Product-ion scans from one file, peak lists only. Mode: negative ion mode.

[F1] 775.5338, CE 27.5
MZ = [61.9884, 92.1007]
rel = [100, 2]

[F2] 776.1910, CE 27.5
MZ = [161.0247, 133.0297, 61.9884, 59.0139, 713.1956, 132.0217]
rel = [100, 42, 14, 12, 10, 3]

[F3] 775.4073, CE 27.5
MZ = [277.2180, 225.1138, 737.4155, 721.4196, 739.4221, 197.1188, 207.1024, 695.4031, 199.0983, 461.2025, 253.0920, 443.1913, 171.1031, 71.0140, 101.0246, 179.1088, 99.0092, 61.9884, 181.1227, 163.1132, 125.0973, 109.0660]
rel = [100, 36, 29, 28, 22, 22, 20, 20, 9, 9, 5, 5, 5, 5, 5, 4, 4, 4, 3, 3, 3, 3]

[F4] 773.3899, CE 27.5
MZ = [197.1186, 737.4120, 277.2175, 116.9287, 179.1075, 101.0246, 61.9886, 59.0140, 152.9972, 59.9067]
rel = [100, 72, 32, 5, 5, 5, 4, 4, 3, 3]

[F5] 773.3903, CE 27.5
MZ = [291.1964, 209.1187, 527.2841, 61.9885, 227.1295, 719.4042, 541.4355, 711.4995, 356.9539, 704.4670, 236.2834, 87.8677, 263.2709, 76.0805, 223.8930, 78.9592, 111.0821, 65.9550, 58.0179]
rel = [100, 56, 34, 16, 15, 15, 14, 13, 12, 11, 10, 10, 10, 10, 10, 9, 9, 8, 8]

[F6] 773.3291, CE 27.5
MZ = [96.9601, 78.9591]
rel = [100, 6]

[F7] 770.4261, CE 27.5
MZ = [277.2177, 211.1343, 61.9885, 667.2068, 300.7374, 273.2329, 85.9668, 162.0519, 194.8361, 223.8853, 75.9291]
rel = [100, 74, 10, 6, 5, 5, 5, 5, 5, 5, 4]

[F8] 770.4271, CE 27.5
MZ = [277.2174, 211.1350, 707.4329, 61.9887, 480.8323, 216.0264, 524.6924, 764.8185, 60.0653, 118.8331, 223.2418, 60.9462]
rel = [100, 56, 8, 6, 5, 5, 5, 5, 4, 4, 4, 4]

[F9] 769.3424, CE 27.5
MZ = [160.0167, 175.0403, 132.0220, 59.0139, 517.3193, 61.9885, 469.2955, 518.3264, 197.1190, 209.1184, 171.1036, 471.8758, 96.9602, 357.4211]
rel = [100, 83, 27, 18, 13, 12, 9, 3, 3, 3, 2, 2, 2, 2]

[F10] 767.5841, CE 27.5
MZ = [471.3487, 295.2279, 277.2173, 171.1028, 472.3502]
rel = [100, 31, 10, 9, 2]

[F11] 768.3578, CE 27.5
MZ = [209.1188, 61.9884, 227.1292, 445.2086, 59.0139, 253.0925, 71.0138, 83.0504, 101.0244, 121.0297, 637.3248, 171.1025, 89.0244, 309.2089]
rel = [100, 15, 15, 9, 6, 5, 5, 4, 4, 3, 3, 3, 3, 3]

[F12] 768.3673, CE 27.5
MZ = [61.9884, 209.1190]
rel = [100, 2]

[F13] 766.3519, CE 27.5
MZ = [61.9884]
rel = [100]

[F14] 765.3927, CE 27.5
MZ = [209.1187, 227.1293, 83.0503, 163.1131, 253.0932, 165.1288, 445.2087, 59.0139, 101.0245]
rel = [100, 11, 5, 5, 4, 3, 3, 2, 2]

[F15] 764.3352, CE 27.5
MZ = [61.9884, 209.1180]
rel = [100, 2]

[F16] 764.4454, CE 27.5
MZ = [61.9884, 255.2335]
rel = [100, 6]

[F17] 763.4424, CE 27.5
MZ = [281.2501, 727.6302, 83.7162, 263.7952, 71.2597, 64.8585, 179.4774, 60.7721]
rel = [100, 54, 50, 49, 47, 41, 40, 37]

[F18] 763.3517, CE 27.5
MZ = [61.9884, 209.1187, 152.0117]
rel = [100, 3, 2]

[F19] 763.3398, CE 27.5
MZ = [88.9880, 60.9931, 61.9884, 209.1186, 89.0243]
rel = [100, 20, 6, 5, 3]

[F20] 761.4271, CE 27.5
MZ = [279.2341, 92.1077, 209.1184, 183.1395, 431.1240, 204.1402, 120.0224, 117.9727, 267.1661, 102.9336, 55.9564, 64.9185]
rel = [100, 77, 44, 38, 27, 26, 23, 23, 22, 20, 18, 18]

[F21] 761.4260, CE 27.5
MZ = [281.2499, 633.4618, 403.2903, 116.9286, 210.9465, 275.8305, 268.0448, 94.9065, 61.9882, 69.8963]
rel = [100, 87, 81, 81, 79, 73, 70, 65, 61, 55]

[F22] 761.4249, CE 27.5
MZ = [92.1012, 255.2326, 448.2014, 533.4151, 484.3483, 137.0396]
rel = [100, 75, 63, 58, 52, 50]

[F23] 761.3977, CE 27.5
MZ = [209.1187, 223.1342, 459.2267, 195.1390, 59.0138, 205.1232, 227.1284, 253.0930, 61.9885, 179.1443, 651.3374, 116.9285, 83.0504, 167.1080, 101.0248, 89.0248, 71.0139, 163.1131, 445.2077, 633.3276]
rel = [100, 95, 19, 14, 13, 12, 12, 8, 6, 4, 4, 4, 3, 3, 3, 3, 2, 2, 2, 2]

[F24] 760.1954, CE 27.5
MZ = [61.9884, 145.0297]
rel = [100, 6]

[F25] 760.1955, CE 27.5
MZ = [61.9884, 145.0298]
rel = [100, 3]

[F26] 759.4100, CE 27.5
MZ = [209.1189, 277.2179, 759.4094, 92.1017, 227.1302, 253.0913, 445.2076, 255.8454, 134.9332, 583.9808, 445.6501, 357.2749]
rel = [100, 59, 31, 11, 8, 7, 7, 6, 6, 6, 6, 5]

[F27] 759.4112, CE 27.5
MZ = [253.2180, 209.1182, 277.2180, 116.9281, 227.1287, 392.9136, 419.3618, 475.4871, 205.7602]
rel = [100, 61, 10, 9, 9, 8, 8, 7, 7]

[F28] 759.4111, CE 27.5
MZ = [253.2172, 209.1191, 249.0622, 759.4047, 59.0139, 223.0212, 689.6584, 126.8723, 136.0673, 78.9593, 189.7860]
rel = [100, 49, 9, 8, 8, 7, 7, 6, 6, 6, 6]

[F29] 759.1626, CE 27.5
MZ = [116.9286, 99.9258, 117.0195, 73.0295, 71.0137, 677.2020]
rel = [100, 8, 4, 3, 2, 2]

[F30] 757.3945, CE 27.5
MZ = [61.9886, 277.2174, 116.9286, 92.1010, 757.3962, 225.1138, 721.4149, 109.0880]
rel = [100, 89, 62, 60, 59, 48, 38, 25]

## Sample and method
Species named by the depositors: Prunus persica
MS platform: Q Exactive
Study: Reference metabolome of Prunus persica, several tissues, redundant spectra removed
